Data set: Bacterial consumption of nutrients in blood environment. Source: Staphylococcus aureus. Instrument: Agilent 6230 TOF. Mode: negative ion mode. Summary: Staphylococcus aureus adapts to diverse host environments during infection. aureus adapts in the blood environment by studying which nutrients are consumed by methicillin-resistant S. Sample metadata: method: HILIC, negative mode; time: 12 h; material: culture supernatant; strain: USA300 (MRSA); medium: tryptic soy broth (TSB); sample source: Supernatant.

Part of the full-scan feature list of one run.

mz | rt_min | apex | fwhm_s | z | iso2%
157.046 | 1.14 | 3.6e4 | 4 | - | -
252.050 | 1.14 | 2.5e4 | 5 | - | -
365.205 | 1.14 | 1.4e4 | 6 | - | -
552.197 | 1.14 | 1.3e4 | 5 | - | -
409.131 | 1.14 | 1.2e4 | 8 | - | -
389.146 | 1.14 | 1.1e4 | 8 | - | -
436.169 | 1.14 | 1.1e4 | 6 | - | -
276.071 | 1.14 | 1.1e4 | 6 | - | -
363.032 | 1.14 | 1.1e4 | 4 | - | -
495.166 | 1.14 | 9.5e3 | 4 | - | -
410.122 | 1.14 | 9.4e3 | 6 | - | -
177.074 | 1.15 | 4.1e4 | 3 | - | -
456.181 | 1.15 | 3.4e4 | 5 | - | -
210.992 | 1.15 | 2.6e4 | 7 | - | -
348.096 | 1.15 | 2.5e4 | 3 | - | -
159.028 | 1.15 | 2.1e4 | 5 | - | -
213.008 | 1.15 | 2.0e4 | 7 | - | -
234.994 | 1.15 | 1.9e4 | 6 | - | -
575.206 | 1.15 | 1.6e4 | 6 | - | -
582.192 | 1.15 | 1.5e4 | 5 | - | -
404.138 | 1.15 | 1.3e4 | 4 | - | -
327.079 | 1.15 | 1.1e4 | 4 | - | -
399.123 | 1.15 | 9.8e3 | 9 | - | -
496.171 | 1.15 | 7.3e3 | 6 | - | -
105.016 | 1.17 | 4.0e4 | 5 | - | -
239.983 | 1.17 | 4.0e4 | 15 | - | -
185.004 | 1.17 | 3.9e4 | 4 | - | -
180.981 | 1.17 | 3.9e4 | 8 | - | -
1024.004 | 1.17 | 3.5e4 | 4 | - | -
452.101 | 1.17 | 3.4e4 | 4 | - | -
617.231 | 1.17 | 3.1e4 | 6 | 1 | 32
209.018 | 1.17 | 2.7e4 | 5 | - | -
182.998 | 1.17 | 2.5e4 | 16 | - | -
333.125 | 1.17 | 2.2e4 | 9 | - | -
101.024 | 1.17 | 2.1e4 | 5 | - | -
453.129 | 1.17 | 1.9e4 | 4 | - | -
142.992 | 1.17 | 1.8e4 | 5 | - | -
336.124 | 1.17 | 1.8e4 | 4 | - | -
161.007 | 1.17 | 1.6e4 | 4 | - | -
243.021 | 1.17 | 1.4e4 | 6 | - | -
532.203 | 1.17 | 1.3e4 | 8 | - | -
541.165 | 1.17 | 1.3e4 | 5 | - | -
546.202 | 1.17 | 1.1e4 | 5 | - | -
414.168 | 1.17 | 1.1e4 | 7 | - | -
460.174 | 1.17 | 8.8e3 | 7 | - | -
445.144 | 1.17 | 8.7e3 | 8 | - | -
246.057 | 1.19 | 3.5e4 | 4 | - | -
251.039 | 1.19 | 3.1e4 | 5 | - | -
158.080 | 1.19 | 3.1e4 | 5 | - | -
529.129 | 1.19 | 2.9e4 | 3 | - | -
354.115 | 1.19 | 2.7e4 | 4 | - | -
232.031 | 1.19 | 2.4e4 | 6 | - | -
444.165 | 1.19 | 1.5e4 | 4 | - | -
352.076 | 1.19 | 1.3e4 | 3 | - | -
206.077 | 1.19 | 1.2e4 | 4 | - | -
430.149 | 1.19 | 9.2e3 | 4 | - | -
137.968 | 1.19 | 9.1e3 | 11 | - | -
529.213 | 1.19 | 9.0e3 | 4 | - | -
421.005 | 1.20 | 1.2e4 | 7 | - | -
172.096 | 1.22 | 3.2e4 | 4 | - | -
290.943 | 1.22 | 1.9e4 | 10 | - | -
547.175 | 1.22 | 1.5e4 | 7 | - | -
361.124 | 1.22 | 1.3e4 | 8 | - | -
130.997 | 1.22 | 1.1e4 | 11 | - | -
57.035 | 1.22 | 9.0e3 | 10 | - | -
630.141 | 1.24 | 3.8e4 | 9 | 1 | -
855.255 | 1.24 | 2.2e4 | 7 | 1 | -
545.207 | 1.24 | 1.2e4 | 6 | - | -
1010.026 | 1.25 | 3.3e4 | 10 | 1 | -
1107.048 | 1.25 | 2.6e4 | 9 | - | -
173.091 | 1.25 | 1.4e4 | 6 | - | -
385.069 | 1.25 | 8.2e3 | 9 | - | -
1021.606 | 1.25 | 6.1e3 | 6 | - | -
205.027 | 1.27 | 3.7e4 | 4 | - | -
672.237 | 1.27 | 3.6e4 | 4 | - | -
212.049 | 1.27 | 3.4e4 | 5 | - | -
350.093 | 1.27 | 2.6e4 | 4 | - | -
152.991 | 1.27 | 2.1e4 | 6 | - | -
144.063 | 1.27 | 1.6e4 | 9 | - | -
142.050 | 1.27 | 1.5e4 | 9 | - | -
424.162 | 1.27 | 1.2e4 | 5 | - | -
352.100 | 1.27 | 1.2e4 | 9 | - | -
166.964 | 1.27 | 1.2e4 | 7 | - | -
219.008 | 1.27 | 1.0e4 | 4 | - | -
517.210 | 1.27 | 8.8e3 | 5 | - | -
664.261 | 1.27 | 8.8e3 | 8 | - | -
544.179 | 1.27 | 8.0e3 | 6 | - | -
661.252 | 1.27 | 6.6e3 | 5 | - | -
531.194 | 1.27 | 6.1e3 | 8 | - | -
110.977 | 1.29 | 3.8e4 | 3 | - | -
169.023 | 1.29 | 3.6e4 | 7 | - | -
345.963 | 1.29 | 3.6e4 | 10 | - | -
434.142 | 1.29 | 2.7e4 | 13 | - | -
194.031 | 1.29 | 2.5e4 | 7 | - | -
221.015 | 1.29 | 2.2e4 | 5 | - | -
215.014 | 1.29 | 2.2e4 | 9 | - | -
246.062 | 1.29 | 2.1e4 | 10 | - | -
232.049 | 1.29 | 2.1e4 | 4 | - | -
138.860 | 1.29 | 2.0e4 | 5 | - | -
140.996 | 1.29 | 1.9e4 | 7 | - | -
